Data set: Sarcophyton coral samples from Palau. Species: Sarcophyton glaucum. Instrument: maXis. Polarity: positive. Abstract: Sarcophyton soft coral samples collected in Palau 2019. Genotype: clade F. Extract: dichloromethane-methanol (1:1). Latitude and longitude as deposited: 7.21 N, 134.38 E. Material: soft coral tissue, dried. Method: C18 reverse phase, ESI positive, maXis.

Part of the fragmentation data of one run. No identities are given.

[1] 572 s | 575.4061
strong (>30%): 575.4056
medium (5-30%): 323.1852
weak (<5%): 133.0725 157.0766 159.0900 317.1964 324.1889 572.4333 573.4491 573.5006

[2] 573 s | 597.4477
strong (>30%): 341.1974 595.4317 597.4478
medium (5-30%): 339.1821 340.1831 342.2033 343.2114 594.4172
weak (<5%): 149.0710 319.2134

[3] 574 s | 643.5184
strong (>30%): 262.2370 280.2484 500.4785 501.4810 518.4898 519.4929
medium (5-30%): 263.2404 264.2524 502.4917 520.5047

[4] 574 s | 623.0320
strong (>30%): 540.0035 623.0312
medium (5-30%): 331.9426 393.9638 413.9709 415.9645 455.9816 475.9883 477.9854 558.0164

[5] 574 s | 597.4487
strong (>30%): 341.1977 595.4318 597.4475
medium (5-30%): 319.2147 339.1813 342.2003 343.2132 594.4241
weak (<5%): 340.1893 345.2266

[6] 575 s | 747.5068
strong (>30%): 184.0507 747.5045
medium (5-30%): 185.0533 491.2588 497.3049
weak (<5%): 353.2952 498.3102 603.5329 744.5941 745.5916

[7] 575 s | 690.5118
strong (>30%): 438.2955 626.5120 690.5115
medium (5-30%): 374.2945 439.2982 627.5134 687.4825
weak (<5%): 375.2978 628.5209 688.4843

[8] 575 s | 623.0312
strong (>30%): 477.9865 540.0043 623.0315
medium (5-30%): 393.9621 413.9709 415.9667 455.9818 475.9899 541.0073 558.0168

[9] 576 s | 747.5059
strong (>30%): 184.0509 747.5038
medium (5-30%): 185.0544
weak (<5%): 353.2967 491.2580 497.3075 603.5312 688.5510 744.5963 745.5980

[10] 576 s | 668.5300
strong (>30%): 352.3115 416.3116
medium (5-30%): 108.0157 147.9873 334.2988 353.3141 540.4719 558.4846 665.5000 666.5040

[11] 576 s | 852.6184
strong (>30%): 184.0520 667.6037 668.6052
medium (5-30%): 253.2683 428.3064 632.5335 665.5867 666.5933 669.6090 852.6226

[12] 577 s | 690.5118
strong (>30%): 438.2952 690.5114
medium (5-30%): 374.2946 375.2975 439.2987 626.5118 627.5134 687.4813 688.4903
weak (<5%): 440.2946

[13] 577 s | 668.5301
strong (>30%): 147.9870 352.3119 416.3136 540.4728 558.4823 665.5009
medium (5-30%): 108.0156 353.3133 560.4974 666.5025

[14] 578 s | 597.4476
strong (>30%): 341.1984 595.4331 597.4475
medium (5-30%): 323.1857 326.2578 339.1819 340.1850 342.2007 343.2115 594.4221

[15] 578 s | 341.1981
strong (>30%): 341.1980
medium (5-30%): 95.0528 107.0538 119.0552 135.0553 159.0914 173.1075 267.1927 282.3033 339.1760

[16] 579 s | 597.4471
strong (>30%): 341.1971 595.4321 597.4474
medium (5-30%): 339.1820 340.1916 342.2000 343.2161 594.4180
weak (<5%): 109.0684 299.1890

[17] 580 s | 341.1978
strong (>30%): 341.1986
medium (5-30%): 95.0177 123.0486 157.0764 159.0910 285.2023 339.1818
weak (<5%): 93.0352 105.0392 177.1413

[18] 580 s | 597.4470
strong (>30%): 595.4323 597.4472
medium (5-30%): 339.1826 341.1975 343.2168
weak (<5%): 299.1898 340.1847 342.2042 594.4233

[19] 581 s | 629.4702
strong (>30%): 627.4390
medium (5-30%): 373.2243 629.4680
weak (<5%): 323.1860 371.2112 567.4404 626.5344

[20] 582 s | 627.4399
strong (>30%): 627.4390
weak (<5%): 323.1863 359.2100 371.2106 373.2256 567.4370 624.0339 624.5174 625.4415 625.5193

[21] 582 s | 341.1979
strong (>30%): 341.1976
medium (5-30%): 339.1727
weak (<5%): 81.0332 119.0564 133.0737 147.0868 149.0679 169.0780 171.0936 297.2051

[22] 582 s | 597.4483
strong (>30%): 595.4322 597.4476
medium (5-30%): 339.1839 341.1976 343.2136 594.4247
weak (<5%): 159.0533 323.1859 340.1854 342.2022

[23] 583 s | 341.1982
strong (>30%): 341.1995
medium (5-30%): 105.0366 295.1897
weak (<5%): 95.0533 135.0516 143.0598 149.0700 171.0952 192.8595 225.1461

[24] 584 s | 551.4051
strong (>30%): 551.4048
medium (5-30%): 296.3174 323.1839
weak (<5%): 121.0678 169.0780 268.2854 295.1540 299.1845 325.1988 549.3985

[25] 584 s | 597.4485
strong (>30%): 341.1977 595.4321 597.4475
medium (5-30%): 323.1870 339.1838 342.2008 343.2104 594.4199
weak (<5%): 340.1863 577.4194

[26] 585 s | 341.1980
strong (>30%): 341.1984
medium (5-30%): 111.0487 339.1813
weak (<5%): 83.0516 107.0520 121.0703 131.0611 143.0615 149.1029 224.0204

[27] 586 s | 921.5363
strong (>30%): 625.2232 626.2262 627.2184 643.2328
medium (5-30%): 628.2263 642.2275 644.2343 645.2365 903.5223 921.5390

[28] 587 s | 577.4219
strong (>30%): 577.4217
medium (5-30%): 323.1874 325.2025 575.4146
weak (<5%): 119.0543 121.0712 131.0576 161.1065 324.1914 574.4196

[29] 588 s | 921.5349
strong (>30%): 625.2211 626.2249 627.2205 643.2327
medium (5-30%): 305.9681 628.2241 644.2316 645.2275 903.5229 921.5341

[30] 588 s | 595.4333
strong (>30%): 339.1826 341.1980 343.2142 595.4331
medium (5-30%): 237.0553 323.1854 340.1870 342.2016 577.4204 593.4167

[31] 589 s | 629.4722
strong (>30%): 627.4399
medium (5-30%): 371.2101 626.5340 629.4631
weak (<5%): 323.1863 373.2252 626.4536 627.5333

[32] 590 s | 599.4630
strong (>30%): 597.4476 599.4628
medium (5-30%): 341.1980 343.2156 596.4359
weak (<5%): 339.1834 340.1857 342.2019 344.2159

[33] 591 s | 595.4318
strong (>30%): 339.1824 341.1976 595.4326
medium (5-30%): 323.1858 339.2877 340.1876 342.1991 343.2131 577.4232 593.4171

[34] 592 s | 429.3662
strong (>30%): 165.0665
medium (5-30%): 149.0700 163.0871 166.0704 167.0450 177.0680 191.0852 205.1021 219.1177 429.3661

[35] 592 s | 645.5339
strong (>30%): 262.2371 264.2528 280.2497 500.4785 502.4934 503.4990 518.4897 520.5063 521.5096
medium (5-30%): 519.4938

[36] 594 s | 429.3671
strong (>30%): 165.0668
medium (5-30%): 163.0883 166.0705 177.0690 191.0829 205.1019 219.1207 367.1821 427.2041 429.3662

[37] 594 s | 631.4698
strong (>30%): 631.4708
medium (5-30%): 628.4623 629.4687
weak (<5%): 325.1990 327.2180 357.2021 371.2119 372.2121 373.2249 375.2324

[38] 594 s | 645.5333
strong (>30%): 262.2368 264.2535 280.2490 500.4785 501.4835 502.4938 503.4972 518.4887 520.5062 521.5088

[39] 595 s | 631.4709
strong (>30%): 629.4640 631.4711
medium (5-30%): 373.2245 628.4612
weak (<5%): 327.2184 357.2039 371.2076 372.2112 374.2335 376.2457

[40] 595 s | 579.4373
strong (>30%): 577.4212 579.4368
medium (5-30%): 323.1867 324.1893 325.2036 327.2157
weak (<5%): 107.0534 133.0733 145.0741 326.2031

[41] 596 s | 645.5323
strong (>30%): 262.2373 264.2528 280.2492 500.4786 502.4948 503.4971 518.4891 520.5052 521.5113 643.4608

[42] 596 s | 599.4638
strong (>30%): 597.4492 599.4632
medium (5-30%): 341.1983 343.2132 344.2158 596.4388
weak (<5%): 340.1857 342.1987 345.2278 581.4516

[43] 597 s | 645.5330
strong (>30%): 262.2365 264.2535 280.2501 500.4807 502.4933 503.4974 518.4890 520.5056 521.5103 643.4561

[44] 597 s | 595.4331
strong (>30%): 339.1822 341.1978 595.4338
medium (5-30%): 321.1703 323.1858 340.1901 342.2054 343.2130 577.4190 593.4189

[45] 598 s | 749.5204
strong (>30%): 749.5201
medium (5-30%): 184.0507 493.2750 497.3040 498.3092
weak (<5%): 313.2610 383.3573 494.2762 746.5991 747.5573

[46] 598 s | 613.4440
strong (>30%): 613.4438
medium (5-30%): 357.1931 595.4329 611.4509
weak (<5%): 261.0951 339.1814 358.1959 555.4003 596.4362 610.4515

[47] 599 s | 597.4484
strong (>30%): 597.4482
medium (5-30%): 339.1810 341.1966 343.2137 595.4337
weak (<5%): 323.1866 340.1883 342.2036 344.2150 594.4534

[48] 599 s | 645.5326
strong (>30%): 262.2378 264.2524 280.2488 500.4776 502.4945 503.4973 518.4890 520.5051 521.5063 643.4848

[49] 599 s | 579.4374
strong (>30%): 577.4208 579.4370
medium (5-30%): 323.1859 325.2023
weak (<5%): 131.0561 133.0734 147.0888 324.1899 327.2186 576.4078

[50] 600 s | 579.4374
strong (>30%): 577.4209 579.4365
medium (5-30%): 323.1867 324.1871 325.2032
weak (<5%): 135.0878 145.0728 147.0903 327.2163 576.4443

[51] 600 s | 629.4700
strong (>30%): 627.4594 629.4702
medium (5-30%): 325.1999 371.2096 373.2255 374.2314 626.4569 626.5329 627.5357
weak (<5%): 567.4335

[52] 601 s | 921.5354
strong (>30%): 625.2208 626.2236 627.2208 643.2293
medium (5-30%): 628.2186 642.2212 644.2323 645.2293 903.5239 921.5387

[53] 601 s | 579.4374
strong (>30%): 579.4362
medium (5-30%): 323.1857 325.2021 577.4220
weak (<5%): 95.0508 121.0716 145.0721 159.0930 324.1902 327.2182

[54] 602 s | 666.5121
strong (>30%): 602.5098 666.5111
medium (5-30%): 147.9863 355.2149 374.2940 438.2953 542.4879 560.4979 603.5170 611.4613

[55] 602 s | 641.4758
strong (>30%): 639.4578 641.4765
medium (5-30%): 264.2523 385.2256 500.4772 502.4948 518.4901 520.5051 581.4513 638.4506

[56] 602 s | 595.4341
strong (>30%): 595.4321
medium (5-30%): 337.1331 339.1826 341.1979 343.2137 592.4424 593.3888 593.4493
weak (<5%): 340.1865 342.2009

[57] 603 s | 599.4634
strong (>30%): 597.4465 599.4639
medium (5-30%): 341.1971 343.2133 596.4363
weak (<5%): 166.0237 339.1834 340.1837 344.2183 345.2287

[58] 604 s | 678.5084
strong (>30%): 422.2602 612.4956 678.5093
medium (5-30%): 341.1957 423.2639 613.4993 614.4984 675.5212 676.5195
weak (<5%): 424.2712

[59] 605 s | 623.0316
strong (>30%): 477.9857 540.0030 623.0316
medium (5-30%): 393.9609 413.9681 415.9661 455.9826 475.9875 541.0054 558.0136

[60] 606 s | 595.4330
strong (>30%): 595.4329
weak (<5%): 337.2017 339.1815 339.2173 340.1845 341.1992 342.1992 343.2107 592.4710 593.4574

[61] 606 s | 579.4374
strong (>30%): 579.4372
medium (5-30%): 107.0533 323.1867 325.2026 577.4231
weak (<5%): 147.0898 321.1714 324.1926 326.2057 327.2148

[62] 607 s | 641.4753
strong (>30%): 385.2255 639.4601 641.4751
medium (5-30%): 357.2296 383.2100 386.2288 500.4789 579.4344 581.4528 582.4570

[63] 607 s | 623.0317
strong (>30%): 540.0046 623.0312
medium (5-30%): 393.9623 413.9706 415.9632 455.9829 475.9921 477.9857 541.0054 558.0132

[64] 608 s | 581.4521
strong (>30%): 579.4370 581.4510
medium (5-30%): 323.1867 325.2018 326.2051 578.4354
weak (<5%): 107.0541 324.1890 327.1824 327.2163

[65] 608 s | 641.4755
strong (>30%): 385.2257 581.4525 639.4609 641.4741
medium (5-30%): 357.2292 383.2103 502.4942 582.4570 583.4636 638.5392

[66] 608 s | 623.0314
strong (>30%): 477.9848 540.0032 558.0150 623.0317
medium (5-30%): 369.1938 393.9617 413.9714 455.9828 475.9886 621.4458

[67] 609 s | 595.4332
strong (>30%): 595.4349
medium (5-30%): 339.1816 341.1977 343.2129 592.4385 593.4467
weak (<5%): 337.2014 339.2159 342.2025 537.4225

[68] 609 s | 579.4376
strong (>30%): 579.4370
medium (5-30%): 323.1870 325.2020 577.4304
weak (<5%): 133.0738 321.1726 324.1878 326.2059 327.2189 576.4940

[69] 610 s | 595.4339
strong (>30%): 595.4328
medium (5-30%): 339.1819 341.1974 343.2136 592.4425 593.4463
weak (<5%): 281.1776 340.1863 342.2027 537.4357

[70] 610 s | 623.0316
strong (>30%): 369.1944 477.9851 540.0029 623.0316
medium (5-30%): 393.9612 415.9645 455.9810 475.9891 558.0154 621.4503

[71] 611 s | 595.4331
strong (>30%): 595.4321
medium (5-30%): 339.1817 340.1854 341.1974 343.2150 592.4414 593.4438
weak (<5%): 342.2020 537.4216 592.6750

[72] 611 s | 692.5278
strong (>30%): 692.5279
medium (5-30%): 374.2940 438.2937 439.2981 628.5278 629.5308 689.5331 690.5301
weak (<5%): 375.2975 630.5403

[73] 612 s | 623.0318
strong (>30%): 540.0027 623.0311
medium (5-30%): 393.9624 413.9695 455.9807 475.9893 477.9848 558.0151 563.4380 621.4460

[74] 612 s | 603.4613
strong (>30%): 344.2177 600.4698 601.4747 603.4575
medium (5-30%): 147.0908 161.1083 315.1844 343.2125 345.2286 347.2080

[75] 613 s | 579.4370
strong (>30%): 579.4366
medium (5-30%): 323.1867
weak (<5%): 321.1704 324.1894 325.2018 577.4222

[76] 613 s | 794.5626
strong (>30%): 184.0509 730.5601 792.5999 794.5624
medium (5-30%): 185.0539 474.3085 558.4850 670.5399 731.5681 734.5405

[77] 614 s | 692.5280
strong (>30%): 558.4810 689.5291 690.5209 692.5237
medium (5-30%): 438.2936 439.3008 559.4874 579.4346 628.5300 629.5298

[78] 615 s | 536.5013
strong (>30%): 262.2370
medium (5-30%): 250.2365 263.2398 280.2487
weak (<5%): 94.0307 119.0551 256.2467 281.2519 518.4910

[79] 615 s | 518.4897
strong (>30%): 262.2371
medium (5-30%): 250.2363 263.2392 280.2490 281.2524 515.3515
weak (<5%): 119.0574 133.0741 147.0932 264.2433

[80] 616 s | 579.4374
strong (>30%): 579.4371
medium (5-30%): 323.1870 325.2005 577.4239
weak (<5%): 133.0733 149.0703 321.1696 324.1889 326.2038 327.2200

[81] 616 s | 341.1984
strong (>30%): 341.1974
medium (5-30%): 105.0366 339.1843
weak (<5%): 149.0702 161.0679 169.0840 227.1221

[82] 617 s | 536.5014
strong (>30%): 262.2375
medium (5-30%): 250.2359 256.2490 263.2404 264.2545 280.2502 282.2642 299.2928
weak (<5%): 151.0865 533.4546

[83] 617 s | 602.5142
strong (>30%): 343.2127 599.4608 600.4667
medium (5-30%): 107.0531 147.0892 231.1203 301.2003 343.1774 344.2205 345.2291

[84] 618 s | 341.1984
strong (>30%): 341.1984
medium (5-30%): 339.1835
weak (<5%): 109.0317 140.0406 149.0703 181.1373

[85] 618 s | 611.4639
strong (>30%): 355.2144 611.4618
medium (5-30%): 356.2188 357.2278 609.4490
weak (<5%): 353.1979 608.6666

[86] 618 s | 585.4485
strong (>30%): 583.4669 585.4471
medium (5-30%): 327.2188 582.4545
weak (<5%): 325.2029 326.2050 328.2207 329.1992 329.2340

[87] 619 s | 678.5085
strong (>30%): 422.2597
medium (5-30%): 423.2639 424.2746 675.5139 676.5199 678.5055
weak (<5%): 135.0887 438.2910 611.4487 675.4545

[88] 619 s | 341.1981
strong (>30%): 341.1974
medium (5-30%): 339.1877
weak (<5%): 95.0131 109.0341 121.0701 147.0910 149.0687 159.0921 268.1206 297.3162

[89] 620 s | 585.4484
strong (>30%): 582.4532 583.4664 585.4478
medium (5-30%): 326.2084 327.2187 328.2220
weak (<5%): 325.2007 329.1975 329.2316 581.4476

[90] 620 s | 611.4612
strong (>30%): 355.2137 609.4476 611.4545
medium (5-30%): 307.1922 353.2004 356.2185 357.2299 358.2321 608.4313 608.6663

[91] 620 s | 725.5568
strong (>30%): 469.3092 725.5571
medium (5-30%): 470.3122
weak (<5%): 337.2632 471.3184 593.5099 594.5142 685.4304 722.5733 723.5389

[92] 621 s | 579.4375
strong (>30%): 579.4371
medium (5-30%): 323.1865
weak (<5%): 93.0365 107.0528 121.0717 133.0725 159.0915 324.1891 325.2001 577.4240

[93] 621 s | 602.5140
strong (>30%): 301.2036 599.4623 600.4760
medium (5-30%): 105.0381 121.0708 135.0882 145.0745 157.0775 159.0924 343.2115

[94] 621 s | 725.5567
strong (>30%): 469.3089 725.5564
medium (5-30%): 470.3131
weak (<5%): 337.2614 471.3160 579.4316 593.5092 594.5181 722.5682 723.5586

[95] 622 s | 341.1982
strong (>30%): 341.1960
medium (5-30%): 339.1823
weak (<5%): 159.0606 181.0595

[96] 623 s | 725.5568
strong (>30%): 469.3096 725.5563
medium (5-30%): 470.3146
weak (<5%): 337.2605 471.3175 593.5134 685.4332 686.4349 722.5370 723.5444

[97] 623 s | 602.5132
strong (>30%): 599.4648 600.4653
medium (5-30%): 119.0548 147.0893 173.1138 301.2011 343.1827 343.2147 345.2279 539.4454

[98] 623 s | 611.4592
strong (>30%): 611.4634
medium (5-30%): 353.1958 355.2133 356.2172 357.2318 608.4409 608.6699 609.4493
weak (<5%): 357.1943 609.6752

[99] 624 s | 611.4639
strong (>30%): 611.4644
medium (5-30%): 355.2159 356.2181 357.2267 608.4356 609.4431
weak (<5%): 352.3875 353.2003 553.4531 608.6728

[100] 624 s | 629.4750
strong (>30%): 371.2109 629.4754
medium (5-30%): 265.1614 372.2145 373.2245 374.2337 626.4816 626.5330 627.4670
weak (<5%): 325.2043
